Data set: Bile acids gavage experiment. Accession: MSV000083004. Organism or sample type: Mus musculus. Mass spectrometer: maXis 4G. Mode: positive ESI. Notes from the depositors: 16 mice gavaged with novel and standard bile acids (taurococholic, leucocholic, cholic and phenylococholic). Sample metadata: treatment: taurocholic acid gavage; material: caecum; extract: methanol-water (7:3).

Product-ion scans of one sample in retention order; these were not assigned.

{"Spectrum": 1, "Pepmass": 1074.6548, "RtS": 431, "MZ": [147.0902,180.1005,229.1430,301.1548,302.1550,303.1646,305.1839,307.1750,341.3021,464.2823,464.3126,482.3249,483.3069,483.3386,504.3209,524.3644,526.3108,546.3358,546.3651,547.3586,548.2974,548.3568,591.2789,593.3340,593.4009,594.3318,595.3499,646.2244], "i": [0.062,0.370,0.058,1.000,0.171,0.067,0.378,0.057,0.237,0.081,0.099,0.667,0.112,0.096,0.064,0.203,0.083,0.163,0.207,0.120,0.058,0.091,0.053,0.749,0.063,0.299,0.073,0.051]}

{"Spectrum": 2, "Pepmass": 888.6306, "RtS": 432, "MZ": [104.1084,140.0810,216.0657,247.2465,301.1470,313.2709,339.2884,341.3028,342.3072,421.2394,464.3040,465.3148,482.2607,482.3180,483.3181,484.3172,487.2813,524.3635,546.2666,546.3517,547.3481,548.3733,559.2764,584.0093,886.4277], "i": [0.129,0.042,0.069,0.041,0.047,0.097,0.088,0.776,0.177,0.046,0.395,0.065,0.051,1.000,0.302,0.070,0.156,0.095,0.059,0.948,0.203,0.049,0.042,0.045,0.047]}

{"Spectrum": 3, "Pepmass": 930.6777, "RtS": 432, "MZ": [104.1103,184.0730,341.2998,482.3300,524.3671,525.3701,526.3773,546.3491], "i": [0.082,0.097,0.125,0.082,1.000,0.348,0.068,0.137]}

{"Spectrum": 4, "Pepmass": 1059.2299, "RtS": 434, "MZ": [482.3239,524.3650,525.3683,526.3665,546.3506,547.3527,548.3732,1047.7255,1048.7507,1049.7462], "i": [0.059,0.843,0.231,0.057,1.000,0.250,0.046,0.311,0.166,0.094]}

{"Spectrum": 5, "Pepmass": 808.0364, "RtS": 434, "MZ": [104.1105,184.0724,524.3751,546.3513,547.3575,548.3582], "i": [0.177,0.115,0.120,1.000,0.203,0.049]}

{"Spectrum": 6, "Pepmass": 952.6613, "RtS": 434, "MZ": [104.1111,341.3029,487.2768,524.3696,546.3511,547.3528,548.3580], "i": [0.116,0.042,0.105,0.120,1.000,0.304,0.082]}

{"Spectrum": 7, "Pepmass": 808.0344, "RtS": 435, "MZ": [104.1106,184.0724,487.2678,524.3668,525.3716,546.3510,547.3540,548.3636], "i": [0.241,0.313,0.082,0.253,0.064,1.000,0.334,0.046]}

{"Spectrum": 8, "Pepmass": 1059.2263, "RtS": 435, "MZ": [524.3675,525.3644,546.3457,547.3581,548.3531,1047.7456,1048.7200,1048.7737], "i": [0.575,0.138,1.000,0.221,0.103,0.060,0.065,0.061]}

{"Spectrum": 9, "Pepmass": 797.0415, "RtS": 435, "MZ": [104.1093,115.0707,181.0893,184.0682,295.1223,306.7200,317.1324,341.2978,360.2845,414.2711,487.2812,506.3683,524.3704,525.3756,526.2770,538.3770,546.3450,547.3483,625.2776], "i": [0.299,0.050,0.053,0.094,0.053,0.054,0.045,0.072,0.050,0.045,0.151,0.053,0.991,0.244,0.045,0.085,1.000,0.324,0.045]}

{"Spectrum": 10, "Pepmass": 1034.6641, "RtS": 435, "MZ": [104.1108,184.0721,341.3022,508.2960,508.3448,524.3680,525.3691,526.3106,526.3772,546.3456,547.3530,548.2914], "i": [0.097,0.100,0.087,0.054,0.044,1.000,0.289,0.089,0.068,0.345,0.153,0.054]}

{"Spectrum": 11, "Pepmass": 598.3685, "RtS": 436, "MZ": [94.0695,95.0907,122.0625,126.0251,140.0709,149.1378,155.0116,158.0833,159.0863,176.0958,184.0771,185.1298,199.1287,202.0316,208.0634,209.1309,220.0352,227.1461,276.0602,277.0668,319.2391,337.2503,338.2494,341.3033,462.2667,463.2738,526.3340,544.3308], "i": [0.125,0.107,0.282,0.338,0.342,0.088,0.148,1.000,0.166,0.285,0.594,0.158,0.095,0.114,0.233,0.113,0.668,0.152,0.320,0.131,0.080,0.148,0.161,0.430,0.348,0.161,0.089,0.115]}

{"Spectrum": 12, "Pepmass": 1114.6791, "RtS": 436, "MZ": [104.1102,184.0686,301.1550,524.3659,525.3705,526.3722,546.3578,547.3569,591.3088], "i": [0.086,0.059,0.102,1.000,0.261,0.098,0.103,0.081,0.071]}

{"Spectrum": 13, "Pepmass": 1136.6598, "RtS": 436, "MZ": [104.1108,184.0762,524.3650,525.3675,526.2912,546.3514,547.3508], "i": [0.041,0.044,0.326,0.142,0.075,1.000,0.349]}

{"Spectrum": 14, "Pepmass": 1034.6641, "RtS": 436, "MZ": [104.1107,106.0541,184.0743,341.2975,421.2607,506.3602,508.2931,508.3441,524.2998,524.3685,525.3674,526.3135,526.3735,527.3279,546.3464,547.3520,548.2863], "i": [0.096,0.046,0.115,0.119,0.046,0.070,0.043,0.071,0.045,1.000,0.316,0.192,0.052,0.044,0.501,0.117,0.094]}

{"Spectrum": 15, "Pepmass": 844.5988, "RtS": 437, "MZ": [104.1099,184.0687,341.2977,487.2740,488.2751,546.3480,547.3526,548.3677], "i": [0.295,0.047,0.043,0.328,0.120,1.000,0.296,0.064]}

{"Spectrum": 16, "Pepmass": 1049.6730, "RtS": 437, "MZ": [104.1111,341.3037,508.3016,524.3683,525.3718,526.3124,526.3737,527.3121,1047.7316], "i": [0.056,0.124,0.068,1.000,0.291,0.221,0.049,0.041,0.051]}

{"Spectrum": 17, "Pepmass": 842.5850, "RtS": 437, "MZ": [104.1115,487.2794,488.2809,546.3511,547.3541,548.3574], "i": [0.359,0.258,0.073,1.000,0.216,0.065]}

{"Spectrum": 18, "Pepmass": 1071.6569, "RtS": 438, "MZ": [104.1110,487.2820,524.3688,546.3514,547.3505,548.2934,548.3617,549.2954,1069.6974], "i": [0.115,0.056,0.132,1.000,0.283,0.422,0.063,0.127,0.044]}

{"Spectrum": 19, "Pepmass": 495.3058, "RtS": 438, "MZ": [79.0577,95.0894,98.9900,104.1102,107.0975,109.9935,116.9965,117.0712,121.0956,124.9816,125.0055,129.0774,135.1151,136.0470,146.0393,155.0121,156.9627,173.0195,174.0289,175.0242,184.0738,185.0765,203.1501,219.1326,223.1308,237.1019,247.2377,479.3545], "i": [0.046,0.112,0.444,0.161,0.043,0.044,0.050,0.051,0.049,0.048,0.069,0.055,0.045,0.073,0.049,1.000,0.048,0.071,0.044,0.045,0.905,0.062,0.053,0.046,0.049,0.044,0.051,0.048]}

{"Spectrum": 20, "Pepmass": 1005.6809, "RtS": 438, "MZ": [104.1125,184.0773,341.3029,342.3049,421.2486,421.2747,422.2715,464.3173,482.3228,483.3248,487.2696,506.3413,508.3208,524.3682,525.3763,526.3044,526.3695,527.2986,546.3518,547.3542,548.2990,548.3672], "i": [0.113,0.101,0.453,0.079,0.042,0.079,0.050,0.178,0.637,0.162,0.047,0.072,0.048,1.000,0.226,0.163,0.105,0.043,0.433,0.166,0.056,0.053]}

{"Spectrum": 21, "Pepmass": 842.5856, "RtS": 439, "MZ": [104.1107,487.2770,488.2842,546.3502,547.3524,548.3030,548.3538], "i": [0.204,0.284,0.083,1.000,0.293,0.051,0.063]}

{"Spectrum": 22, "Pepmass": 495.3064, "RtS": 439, "MZ": [97.1049,98.0992,98.9879,104.1126,106.0799,114.0663,125.0041,137.0015,151.0377,155.0124,163.0457,173.0206,184.0758,185.0769,199.0517,202.1583,219.1657,229.0456,258.1097,278.2901,313.2764,327.2768,397.3129,412.3108,495.3013], "i": [0.043,0.041,0.438,0.217,0.043,0.047,0.087,0.049,0.043,1.000,0.041,0.054,0.675,0.054,0.041,0.045,0.046,0.095,0.049,0.044,0.047,0.041,0.076,0.050,0.051]}

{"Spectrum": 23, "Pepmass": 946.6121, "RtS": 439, "MZ": [104.1110,106.0551,341.3052,421.2681,482.3203,487.2803,524.3609,526.3077,546.3533,547.3505,548.3021], "i": [0.117,0.042,0.183,0.085,0.057,0.107,0.083,0.047,1.000,0.260,0.086]}

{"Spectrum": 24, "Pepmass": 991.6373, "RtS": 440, "MZ": [104.1136,184.0758,294.3177,341.3050,421.2719,448.3148,466.3297,467.3332,468.3321,508.3016,524.3693,525.3744,526.3148,526.3771,527.3245,546.3551,547.3548], "i": [0.042,0.062,0.042,0.149,0.055,0.092,1.000,0.232,0.057,0.050,0.562,0.130,0.133,0.045,0.052,0.239,0.089]}

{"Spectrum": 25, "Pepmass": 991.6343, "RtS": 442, "MZ": [341.3032,421.2726,448.3161,466.3264,467.3291,508.3010,524.3687,525.3718,526.3142,546.3500,547.3606], "i": [0.127,0.041,0.045,1.000,0.208,0.045,0.429,0.128,0.122,0.117,0.042]}

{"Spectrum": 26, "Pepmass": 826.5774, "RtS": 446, "MZ": [106.0549,155.0123,260.0540,341.3029,342.3066,354.2978,421.2672,422.2735,508.3022,509.3064,526.3129,527.3134,530.3552], "i": [0.114,0.117,0.071,1.000,0.283,0.086,0.285,0.105,0.161,0.055,0.280,0.068,0.057]}

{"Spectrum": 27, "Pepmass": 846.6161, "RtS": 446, "MZ": [104.1115,208.0008,461.2592,487.2795,488.2880,546.3512,547.3560,548.2938,549.2982], "i": [0.245,0.084,0.056,0.272,0.079,1.000,0.249,0.439,0.073]}

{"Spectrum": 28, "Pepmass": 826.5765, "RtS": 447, "MZ": [88.0445,106.0515,155.0118,242.0433,260.0522,267.2670,341.3051,342.3060,354.2966,421.2682,422.2754,508.3033,526.3099,527.3126], "i": [0.066,0.059,0.079,0.080,0.103,0.062,1.000,0.231,0.097,0.291,0.093,0.181,0.274,0.070]}

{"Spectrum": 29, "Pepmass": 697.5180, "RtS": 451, "MZ": [103.0739,148.1067,169.0269,184.0775,194.0830,205.1554,219.0950,237.1037,256.1697,271.1461,342.3070,353.2680,359.9813,373.2299,481.3033,655.2458,695.3116,697.5161], "i": [0.063,0.052,0.156,0.113,0.051,0.050,0.062,0.102,0.060,0.064,0.051,0.066,0.065,0.079,0.055,0.051,0.050,1.000]}

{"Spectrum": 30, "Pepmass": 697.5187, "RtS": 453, "MZ": [99.0488,121.0626,135.1194,141.0881,149.1238,169.0246,181.0885,184.0740,191.1292,217.0839,217.1631,243.1587,268.1247,275.1587,282.2278,293.1107,337.2464,342.1919,346.2783,347.2941,439.2130,473.2177,522.3221,537.4096,563.2662,595.4238,695.4291,697.5195], "i": [0.039,0.036,0.047,0.040,0.031,0.041,0.031,0.078,0.047,0.037,0.033,0.034,0.033,0.032,0.035,0.037,0.033,0.032,0.032,0.034,0.040,0.034,0.034,0.037,0.047,0.034,0.036,1.000]}

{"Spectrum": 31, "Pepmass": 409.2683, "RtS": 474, "MZ": [95.0876,98.9924,109.0683,113.0035,121.1078,126.0273,127.1137,135.1039,136.1105,147.0835,169.0258,173.1315,184.0708], "i": [0.052,0.058,0.058,1.000,0.058,0.054,0.064,0.057,0.054,0.065,0.283,0.108,0.118]}

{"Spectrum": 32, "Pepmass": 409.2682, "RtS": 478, "MZ": [95.0894,113.0040,123.0471,169.0258,170.0344,389.3018], "i": [0.048,1.000,0.456,0.178,0.043,0.057]}

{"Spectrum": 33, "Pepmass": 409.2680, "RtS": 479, "MZ": [113.0037,123.0472,139.0226,152.0789,169.0276], "i": [1.000,0.318,0.049,0.046,0.345]}

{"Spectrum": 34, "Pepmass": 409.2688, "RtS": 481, "MZ": [95.0927,97.0750,109.1032,113.0035,123.0461,137.0630,139.0159,169.0253,277.1598], "i": [0.058,0.041,0.079,1.000,0.153,0.042,0.049,0.417,0.043]}

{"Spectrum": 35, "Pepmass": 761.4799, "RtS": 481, "MZ": [177.1084,184.0744,185.0739,311.1482,483.2364,761.4748], "i": [0.053,1.000,0.063,0.050,0.046,0.248]}

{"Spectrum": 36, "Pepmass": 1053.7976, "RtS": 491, "MZ": [373.2083,666.4807,667.4866,723.5436,725.5528,726.5583,727.5647], "i": [0.053,0.170,0.055,0.056,1.000,0.523,0.129]}

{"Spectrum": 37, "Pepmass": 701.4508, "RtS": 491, "MZ": [184.0742,185.0783,373.2086,374.2123], "i": [0.922,0.052,1.000,0.242]}

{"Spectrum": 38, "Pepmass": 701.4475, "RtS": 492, "MZ": [184.0740,185.0765,373.2088,374.2127], "i": [1.000,0.054,0.551,0.114]}

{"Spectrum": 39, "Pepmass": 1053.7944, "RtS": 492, "MZ": [159.1064,166.0875,373.2121,666.4730,667.4694,723.4386,723.5375,724.5574,725.5537,726.5654,727.5486,728.5447], "i": [0.042,0.040,0.042,0.133,0.053,0.051,0.112,0.065,1.000,0.509,0.093,0.057]}

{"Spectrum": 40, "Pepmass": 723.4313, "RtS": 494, "MZ": [89.0677,111.0868,146.9867,181.0722,184.0746,185.0768,205.1558,257.1236,280.2643,367.2388,373.2108,374.2162,449.2972,542.4774,666.4958], "i": [0.048,0.065,0.099,0.040,0.432,0.055,0.048,0.048,0.043,0.056,1.000,0.414,0.045,0.136,0.087]}

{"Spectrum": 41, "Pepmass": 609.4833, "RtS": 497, "MZ": [91.0588,95.0900,107.0897,119.0880,121.1047,131.0883,133.1043,135.1191,147.1188,149.1002,149.1360,151.1498,157.1063,161.0963,161.1363,163.1508,171.1180,175.1128,177.1637,184.0753,185.1279,193.1210,203.1430,207.1373,221.1532,269.2242,287.2343,305.2426], "i": [0.349,0.408,0.605,0.231,0.580,0.524,0.268,0.535,0.506,0.288,0.410,0.267,0.284,0.287,0.230,0.322,0.282,0.328,0.388,0.592,0.311,0.338,0.259,0.374,0.651,0.261,0.276,1.000]}

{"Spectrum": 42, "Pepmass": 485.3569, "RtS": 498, "MZ": [99.0297,127.0149,135.1182,149.0023,151.0743,165.0965,183.0466,184.0019,187.0720,187.1440,195.1038,225.0178,226.9990,293.2981,296.1180,321.2779,322.2777,349.2115,415.2747,451.2821,483.3776,485.3562], "i": [0.027,0.022,0.059,0.024,0.028,0.029,0.022,0.022,0.044,0.024,0.053,0.028,0.026,0.033,0.022,0.214,0.074,0.035,0.023,0.023,0.098,1.000]}

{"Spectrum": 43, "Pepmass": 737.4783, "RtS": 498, "MZ": [93.0766,109.1094,125.0011,133.0858,147.1062,166.0513,169.0257,184.0744,185.0825,256.1524,285.1182,287.2295,293.1430,313.2747,349.2169,350.2193,379.2820,403.2779,431.2569,433.2555,455.2953,464.3132,493.3602,599.5206,600.4950,737.4827], "i": [0.043,0.027,0.031,0.069,0.058,0.029,0.041,0.644,0.047,0.029,0.038,0.032,0.029,0.072,0.101,0.046,0.085,0.030,0.098,0.037,0.034,0.035,0.029,0.044,0.027,1.000]}

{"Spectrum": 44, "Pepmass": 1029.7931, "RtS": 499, "MZ": [86.1058,666.4786,667.4932,668.4761,723.5242,724.5415,725.5554,726.5596,727.5641,728.5440], "i": [0.053,0.104,0.057,0.045,0.071,0.056,1.000,0.455,0.142,0.064]}

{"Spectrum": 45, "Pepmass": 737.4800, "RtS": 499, "MZ": [133.0907,142.0247,145.0236,146.1206,147.1025,149.1429,184.0758,185.0761,191.1265,205.1477,213.1449,235.1465,283.1127,295.1191,295.1516,307.2730,313.2728,315.2359,349.2081,357.1867,379.1732,379.2812,380.2744,413.2099,434.1870,599.4921,734.5842,737.4808], "i": [0.073,0.044,0.044,0.047,0.043,0.053,1.000,0.147,0.086,0.053,0.046,0.048,0.043,0.046,0.053,0.045,0.070,0.048,0.051,0.045,0.045,0.318,0.133,0.054,0.059,0.094,0.055,0.385]}

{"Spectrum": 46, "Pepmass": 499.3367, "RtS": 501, "MZ": [104.1142,107.0886,123.0492,140.0717,141.0708,147.1158,155.0039,158.0647,171.0378,184.0752,188.0775,195.0981,209.1083,214.0552,224.1001,229.1616,234.1154,237.1077,239.0848,253.1432,347.3025,421.1127,425.1535,443.2450,468.3188,482.3144,497.3394,499.3377], "i": [0.044,0.048,0.060,0.073,0.041,0.082,0.041,0.040,0.048,0.124,0.039,0.045,0.047,0.046,0.044,0.046,0.039,0.039,0.040,0.049,0.044,0.045,0.042,0.046,0.052,0.063,0.056,1.000]}

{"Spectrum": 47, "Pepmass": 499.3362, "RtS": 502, "MZ": [98.9894,114.0443,120.0948,127.0417,135.1152,140.0692,145.1081,154.0619,155.0119,168.0810,181.0786,184.0724,189.0907,193.0787,195.1035,206.0874,224.0782,226.1151,253.1173,311.1590,326.2546,373.2607,483.7705,499.3362], "i": [0.165,0.054,0.053,0.052,0.058,0.075,0.052,0.046,0.057,0.062,0.098,0.081,0.058,0.049,0.053,0.120,0.068,0.047,0.049,0.064,0.049,0.050,0.059,1.000]}

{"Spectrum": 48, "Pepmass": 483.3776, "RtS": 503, "MZ": [84.0865,95.0909,97.1049,105.0749,107.0406,121.0706,124.9406,133.1009,155.0133,156.9651,163.0281,166.0948,167.0988,170.9860,175.1481,187.0385,193.1958,203.1476,237.1108,241.1920,242.1584,263.1644,279.1536,437.2023,453.3639,481.3223,481.3604,483.3783], "i": [0.051,0.052,0.109,0.056,0.050,0.050,0.115,0.093,0.066,0.061,0.049,0.068,0.059,0.082,0.097,0.051,0.058,0.078,0.070,0.051,0.067,0.052,0.051,0.098,0.077,0.122,0.117,1.000]}

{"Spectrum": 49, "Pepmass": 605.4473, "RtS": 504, "MZ": [104.1101,184.0710,325.2062,326.2122,459.2518,605.4511], "i": [0.042,0.224,1.000,0.194,0.040,0.040]}

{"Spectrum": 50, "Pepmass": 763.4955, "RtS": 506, "MZ": [133.0869,135.1288,184.0730,185.0768,195.1050,379.2800,479.2481,480.2548,579.5463,625.5311,761.4940,763.5034], "i": [0.055,0.041,1.000,0.122,0.052,0.044,0.107,0.074,0.042,0.060,0.045,0.356]}

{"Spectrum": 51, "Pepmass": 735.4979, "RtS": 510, "MZ": [133.0901,184.0737,185.0808,351.2513,407.2387,453.2409,497.3389,735.4945], "i": [0.043,1.000,0.097,0.129,0.070,0.047,0.041,0.208]}
